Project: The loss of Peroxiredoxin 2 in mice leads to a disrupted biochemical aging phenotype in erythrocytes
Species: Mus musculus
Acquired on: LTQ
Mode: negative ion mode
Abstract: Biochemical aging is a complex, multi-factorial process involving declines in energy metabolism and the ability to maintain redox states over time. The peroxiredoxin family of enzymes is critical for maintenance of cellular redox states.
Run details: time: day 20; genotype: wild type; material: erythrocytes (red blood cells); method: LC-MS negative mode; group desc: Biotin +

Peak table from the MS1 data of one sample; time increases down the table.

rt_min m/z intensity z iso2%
6.15 623.8 2.4e3 - -
6.15 242.3 1.3e4 - -
6.15 505.8 1.2e4 - -
6.15 298.4 1.1e4 - -
6.15 675.4 7.0e3 - -
6.15 355.4 5.8e3 - -
6.15 697.0 3.9e3 - -
6.15 379.2 3.8e3 - -
6.15 337.4 3.1e3 - -
6.16 419.5 1.0e4 - -
6.16 373.7 1.0e4 - -
6.16 264.3 9.9e3 - -
6.16 848.5 8.2e3 - -
6.16 276.3 8.0e3 - -
6.16 690.8 6.3e3 1 -
6.16 358.3 6.1e3 - -
6.16 689.1 5.7e3 - -
6.16 637.6 4.7e3 - -
6.16 850.1 4.6e3 - -
6.16 864.1 4.5e3 - -
6.16 287.4 3.1e3 - -
6.16 704.7 2.6e3 - -
6.16 494.9 2.1e3 - -
6.17 721.7 9.4e3 - -
6.17 239.1 8.0e3 - -
6.17 442.8 7.3e3 - -
6.17 610.7 5.0e3 - -
6.17 453.3 4.5e3 - -
6.17 679.6 3.8e3 - -
6.17 688.6 2.5e3 - -
6.17 847.9 1.3e4 - -
6.17 804.6 1.1e4 - -
6.17 300.4 9.8e3 - -
6.17 693.7 6.0e3 - -
6.17 667.6 5.4e3 - -
6.17 376.3 5.2e3 - -
6.17 437.5 4.8e3 - -
6.17 391.3 4.5e3 - -
6.17 705.6 4.3e3 - -
6.17 385.5 3.2e3 - -
6.18 723.6 1.4e4 - -
6.18 720.7 8.3e3 - -
6.18 387.4 6.3e3 - -
6.18 520.7 5.2e3 - -
6.18 304.4 5.2e3 - -
6.18 216.3 4.3e3 - -
6.18 678.8 4.3e3 - -
6.18 408.1 4.0e3 - -
6.18 543.0 2.7e3 - -
6.19 374.3 7.6e3 - -
6.19 828.3 7.0e3 - -
6.19 888.5 6.9e3 - -
6.19 902.8 6.7e3 - -
6.19 777.5 4.9e3 - -
6.19 273.3 4.8e3 - -
6.19 825.1 4.5e3 - -
6.19 683.1 4.0e3 - -
6.19 456.3 3.9e3 - -
6.19 733.7 3.3e3 - -
6.19 335.3 3.3e3 - -
6.19 236.2 3.1e3 - -
6.19 372.7 1.5e4 - -
6.19 889.1 8.0e3 - -
6.19 477.6 7.3e3 - -
6.19 310.4 5.8e3 - -
6.19 221.2 5.2e3 - -
6.19 443.5 5.1e3 - -
6.19 441.7 5.1e3 - -
6.19 439.5 4.9e3 - -
6.19 453.5 4.8e3 - -
6.19 478.6 4.6e3 - -
6.19 427.7 3.7e3 - -
6.19 552.9 3.4e3 - -
6.19 292.5 3.3e3 - -
6.19 553.6 3.0e3 - -
6.19 499.1 2.2e3 - -
6.19 556.5 1.7e3 - -
6.20 788.9 1.3e4 - -
6.20 690.0 9.4e3 - -
6.20 731.6 8.7e3 - -
6.20 802.5 8.4e3 - -
6.20 649.7 7.7e3 - -
6.20 821.3 7.6e3 - -
6.20 476.6 6.2e3 - -
6.20 442.3 5.9e3 - -
6.20 867.2 5.5e3 1 -
6.20 402.0 5.4e3 - -
6.20 810.6 5.3e3 - -
6.20 521.4 4.7e3 - -
6.20 294.3 4.2e3 - -
6.20 596.5 4.0e3 - -
6.20 394.9 3.2e3 - -
6.20 538.5 3.0e3 - -
6.21 665.9 8.1e3 - -
6.21 420.3 6.4e3 - -
6.21 881.0 6.1e3 - -
6.21 593.6 5.8e3 - -
6.21 838.0 5.1e3 - -
6.21 916.6 4.3e3 - -
6.21 750.7 4.2e3 - -
6.21 438.6 4.2e3 - -
6.21 428.4 3.6e3 - -
6.21 321.5 3.5e3 - -
6.21 627.5 2.4e3 - -
6.22 328.5 1.3e4 - -
6.22 860.6 1.1e4 - -
6.22 416.4 5.8e3 - -
6.22 915.4 4.5e3 - -
6.22 340.4 4.3e3 - -
6.22 493.5 4.0e3 - -
6.22 307.3 3.4e3 - -
6.22 829.1 3.1e3 - -
6.22 891.4 2.8e3 - -
6.22 399.8 6.6e3 - -
6.22 645.8 6.1e3 - -
6.22 809.5 5.4e3 - -
6.22 889.7 4.7e3 - -
6.22 308.5 4.6e3 - -
6.22 481.0 4.0e3 - -
6.22 552.5 3.7e3 - -
6.22 407.6 3.7e3 - -
6.22 582.6 3.1e3 - -
6.23 328.9 1.2e4 - -
6.23 415.3 1.1e4 - -
6.23 440.0 5.8e3 - -
6.23 296.4 4.8e3 - -
6.23 369.1 4.0e3 - -
6.23 263.3 3.6e3 - -
6.23 462.5 3.3e3 - -
6.23 349.2 3.3e3 - -
6.24 848.4 9.3e3 1 -
6.24 862.2 7.2e3 - -
6.24 386.0 6.6e3 - -
6.24 439.1 5.6e3 - -
6.24 456.9 4.6e3 - -
6.24 290.2 3.5e3 - -
6.24 796.6 3.2e3 - -
6.24 877.6 9.9e3 - -
6.24 845.2 7.3e3 - -
6.24 464.4 5.7e3 - -
6.24 694.9 4.8e3 - -
6.24 382.4 4.5e3 - -
6.24 427.3 4.3e3 - -
6.24 691.6 4.2e3 - -
6.24 609.5 4.2e3 - -
6.24 238.2 4.2e3 - -
6.24 240.5 3.2e3 - -
6.24 483.5 3.0e3 - -
6.24 667.3 3.0e3 - -
6.24 700.9 2.8e3 - -
6.24 376.3 2.4e3 - -
6.25 429.4 1.1e4 1 -
6.25 588.6 9.5e3 1 -
6.25 505.4 7.4e3 - -
6.25 810.2 6.9e3 - -
6.25 441.2 6.5e3 - -
6.25 142.2 6.4e3 - -
6.25 844.3 5.6e3 - -
6.25 772.7 4.9e3 - -
6.25 237.1 4.7e3 - -
6.25 478.1 3.9e3 - -
6.25 676.0 3.4e3 - -
6.25 690.8 3.1e3 - -
6.25 389.5 3.0e3 - -
6.25 904.9 2.2e3 - -
6.25 911.8 1.6e3 - -
6.26 901.8 9.2e3 - -
6.26 392.6 8.6e3 1 -
6.26 374.0 7.3e3 - -
6.26 245.1 6.7e3 - -
6.26 341.4 6.1e3 - -
6.26 353.5 5.4e3 - -
6.26 324.6 4.8e3 - -
6.26 479.9 4.6e3 - -
6.26 388.5 4.0e3 - -
6.26 630.6 3.9e3 - -
6.26 692.8 3.7e3 - -
6.26 742.6 3.6e3 - -
6.26 590.6 3.6e3 - -
6.26 378.3 3.5e3 - -
6.26 566.6 2.8e3 - -
6.26 337.0 2.5e3 - -
6.26 894.0 2.5e3 - -
6.26 673.6 2.0e3 - -
6.26 843.0 1.9e3 - -
6.26 736.5 7.5e3 - -
6.26 774.7 6.3e3 - -
6.26 340.5 5.9e3 - -
6.26 837.5 5.5e3 - -
6.26 845.8 5.3e3 - -
6.26 235.2 4.8e3 - -
6.26 287.3 3.6e3 - -
6.26 507.9 3.1e3 - -
6.26 488.7 3.1e3 - -
6.26 428.3 2.6e3 - -
6.26 625.5 2.2e3 - -
6.26 641.4 2.1e3 - -
6.26 953.8 1.4e3 - -
6.27 425.3 1.3e4 1 -
6.27 407.2 7.4e3 - -
6.27 554.6 6.6e3 - -
6.27 659.2 6.4e3 - -
6.27 555.5 6.3e3 - -
6.27 645.6 5.5e3 - -
6.27 632.8 5.4e3 - -
6.27 830.3 5.3e3 - -
6.27 344.2 4.8e3 - -
6.27 466.9 3.9e3 - -
6.27 391.7 3.6e3 - -
6.27 812.4 2.6e3 - -
6.27 322.4 2.4e3 - -
6.27 512.8 2.0e3 - -
6.28 399.1 9.3e3 - -
6.28 268.5 6.3e3 - -
6.28 386.3 3.8e3 - -
6.28 504.6 3.3e3 - -
6.28 537.4 2.9e3 - -
6.28 597.4 2.5e3 - -
6.28 924.0 2.2e3 - -
6.28 448.9 4.2e3 - -
6.28 216.2 4.1e3 - -
6.28 630.8 3.7e3 - -
6.28 427.8 2.8e3 - -
6.28 335.9 2.5e3 - -
6.28 383.6 2.3e3 - -
6.28 567.7 1.5e3 - -
6.29 147.1 1.3e4 - -
6.30 207.1 8.0e3 - -
6.30 240.2 3.6e3 - -
6.30 350.3 2.9e3 - -
6.30 498.3 2.0e3 - -
6.30 480.4 2.1e3 - -
6.30 510.5 1.7e3 - -
6.30 470.2 1.3e3 - -
6.31 356.8 7.9e3 - -
6.31 414.3 4.1e3 - -
6.31 370.7 3.4e3 - -
6.31 471.3 2.4e3 - -
6.31 520.1 2.4e3 - -
6.31 387.7 2.0e3 - -
6.31 276.2 2.0e3 - -
6.31 585.9 1.5e3 - -
6.32 442.7 5.6e3 - -
6.32 399.4 4.7e3 - -
6.32 385.0 4.4e3 - -
6.32 217.1 3.7e3 - -
6.32 386.6 3.1e3 - -
6.32 506.0 2.5e3 - -
6.32 535.5 1.8e3 - -
6.32 564.6 1.6e3 - -
6.33 181.1 9.0e3 - -
6.33 280.4 7.1e3 - -
6.33 440.5 6.1e3 - -
6.33 342.8 4.7e3 - -
6.33 402.8 3.7e3 - -
6.33 430.2 2.8e3 - -
6.33 265.2 2.7e3 - -
6.33 546.9 2.3e3 - -
6.33 335.5 2.2e3 - -
6.33 612.7 2.1e3 1 -
6.33 466.3 1.9e3 - -
6.33 483.5 1.6e3 - -
6.33 435.6 1.6e3 - -
6.33 491.5 1.6e3 - -
6.33 602.6 1.5e3 - -
6.33 425.9 1.4e3 - -
6.33 132.2 1.0e4 - -
6.33 188.2 7.1e3 - -
6.33 315.4 4.7e3 - -
6.33 524.0 2.7e3 - -
6.33 323.2 2.6e3 - -
6.33 456.6 2.6e3 - -
6.33 455.8 2.3e3 - -
6.33 480.9 2.1e3 - -
6.33 485.7 2.0e3 - -
6.33 360.4 1.6e3 - -
6.33 573.4 1.3e3 - -
6.33 467.8 1.3e3 - -
6.34 152.1 1.4e4 - -
6.34 192.2 4.5e3 - -
6.34 274.6 4.1e3 - -
6.34 156.2 4.1e3 - -
6.34 376.4 3.5e3 - -
6.34 344.3 3.2e3 - -
6.34 461.8 2.9e3 - -
6.34 490.5 2.7e3 - -
6.34 507.1 2.3e3 - -
6.34 492.8 2.0e3 - -
6.34 668.8 1.9e3 - -
6.34 451.5 1.9e3 - -
6.34 524.6 1.9e3 - -
6.34 522.3 1.7e3 - -
6.34 813.1 1.6e3 - -
6.34 712.9 1.4e3 - -
6.34 611.5 1.3e3 - -
6.35 258.9 9.6e3 - -
6.35 334.6 9.3e3 - -
6.35 118.2 7.2e3 - -
6.35 272.7 6.7e3 - -
6.35 362.1 4.8e3 - -
6.35 325.1 4.7e3 - -
6.35 429.8 4.1e3 - -
6.35 221.2 3.6e3 - -
6.35 304.3 2.9e3 - -
6.35 357.8 2.6e3 - -
6.35 337.4 2.5e3 - -
6.35 486.6 2.5e3 - -
6.35 484.7 2.4e3 - -
6.35 431.6 2.4e3 - -
6.35 502.5 2.3e3 - -
6.35 477.0 2.2e3 - -
6.35 294.2 2.2e3 - -
6.35 754.2 1.8e3 - -
6.35 586.6 1.5e3 - -
6.35 498.9 1.5e3 - -
6.35 693.8 1.4e3 - -
6.36 400.8 1.4e4 - -
6.36 252.5 1.4e4 - -
6.36 250.6 9.8e3 - -
6.36 436.6 3.5e3 - -
6.36 354.6 2.9e3 - -
6.36 385.6 2.8e3 - -
6.36 583.2 2.7e3 - -
6.36 350.1 2.2e3 - -
6.36 493.8 2.0e3 - -
6.36 458.0 1.7e3 - -
6.36 604.2 1.4e3 - -
6.36 417.1 4.9e3 - -
6.36 373.9 3.7e3 - -
6.36 482.5 3.4e3 - -
6.36 237.1 3.3e3 - -
6.36 501.6 3.3e3 - -
6.36 247.0 3.2e3 - -
6.36 426.6 3.1e3 - -
6.36 397.2 3.0e3 - -
6.36 394.7 3.0e3 - -
6.36 447.8 3.0e3 - -
6.36 469.5 2.4e3 - -
6.36 457.2 2.4e3 - -
6.36 260.8 2.4e3 - -
6.36 384.7 2.3e3 - -
6.36 379.3 2.3e3 - -
6.36 452.9 2.0e3 - -
6.36 450.7 1.8e3 - -
6.36 688.3 1.6e3 - -
6.36 615.5 1.3e3 - -
6.37 136.2 1.1e4 - -
6.37 413.4 4.6e3 - -
6.37 296.6 4.1e3 - -
6.37 358.6 3.4e3 - -
6.37 224.2 3.3e3 - -
6.37 541.5 3.1e3 - -
6.37 376.8 3.0e3 - -
6.37 395.3 2.9e3 - -
6.37 350.7 2.5e3 - -
6.37 544.0 2.0e3 - -
6.37 614.5 1.9e3 - -
6.37 532.1 1.8e3 - -
6.37 520.9 1.6e3 - -
6.38 398.5 6.1e3 - -
6.38 226.1 4.3e3 - -
6.38 339.5 4.2e3 - -
6.38 561.8 1.3e3 - -
6.38 478.7 2.7e3 - -
6.38 302.3 2.6e3 - -
6.38 568.5 2.3e3 - -
6.38 262.2 2.2e3 - -
6.38 289.4 2.1e3 - -
6.38 636.2 1.4e3 - -
6.39 228.2 7.8e3 - -
6.39 100.2 6.1e3 - -
6.39 322.5 2.7e3 - -
6.39 623.8 2.4e3 - -
6.39 388.6 2.3e3 - -
6.39 443.8 2.1e3 - -
6.39 503.7 1.9e3 - -
6.39 362.3 1.9e3 - -
6.39 386.9 1.9e3 - -
6.39 348.9 1.7e3 - -
6.39 609.7 1.6e3 - -
6.39 496.5 1.5e3 - -
6.39 884.1 1.3e3 - -
6.40 372.3 5.8e3 - -
6.40 216.3 3.9e3 - -
6.40 412.5 3.6e3 - -
6.40 432.6 2.8e3 - -
6.40 260.1 2.8e3 - -
6.40 477.6 2.5e3 - -
6.40 443.3 2.3e3 - -
6.40 451.7 2.2e3 - -
6.40 537.9 1.9e3 - -
6.40 360.1 1.9e3 - -
6.40 640.3 1.8e3 - -
6.40 368.6 1.4e3 - -
6.41 400.2 3.6e3 - -
6.41 441.7 3.1e3 - -
6.41 460.4 2.6e3 - -
6.41 288.9 2.6e3 - -
6.41 346.9 2.5e3 - -
6.41 287.2 2.3e3 - -
